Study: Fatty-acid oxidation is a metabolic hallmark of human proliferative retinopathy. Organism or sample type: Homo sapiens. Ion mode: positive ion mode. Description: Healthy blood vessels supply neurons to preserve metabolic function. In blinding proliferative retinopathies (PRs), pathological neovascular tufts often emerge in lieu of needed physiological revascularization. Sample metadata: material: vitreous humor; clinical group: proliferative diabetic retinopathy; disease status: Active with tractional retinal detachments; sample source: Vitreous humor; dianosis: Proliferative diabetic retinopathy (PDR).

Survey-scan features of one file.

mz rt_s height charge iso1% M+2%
232.027 191 1.6e5 - - -
156.065 192 2.2e5 - - -
245.077 192 1.2e6 - - -
133.049 192 3.3e5 - - -
259.189 193 6.4e5 - - -
123.079 193 2.5e5 - - -
82.053 193 2.1e5 - - -
114.032 194 1.4e5 - - -
332.134 195 4.9e5 1 17 -
246.097 195 4.1e5 - - -
194.048 195 8.5e5 1 8 4
130.050 195 5.4e5 1 8 -
132.102 195 2.4e5 - - -
114.055 196 3.3e5 - - -
251.103 196 1.6e5 - - -
85.076 198 2.1e5 - - -
174.136 198 1.8e5 - - -
130.065 198 1.7e5 - - -
318.135 199 3.6e5 1 15 -
181.072 201 4.6e5 1 10 -
224.092 201 1.7e5 - - -
275.057 201 1.5e5 - - -
120.081 202 1.6e5 - - -
150.068 203 6.3e5 - - -
321.044 203 1.7e5 - - -
167.056 203 5.1e5 - - -
139.988 203 2.0e5 - - -
85.076 204 2.1e5 - - -
112.018 204 1.5e5 - - -
166.086 205 2.7e5 - - -
107.049 205 2.2e5 - - -
182.081 205 1.5e5 - - -
184.986 206 4.1e5 - - -
168.065 206 2.2e5 - - -
353.051 206 1.5e5 - - -
370.078 207 1.1e6 1 8 4
142.086 207 1.5e5 - - -
214.053 207 5.1e5 1 10 -
72.081 207 3.1e5 - - -
203.072 208 5.4e5 - - -
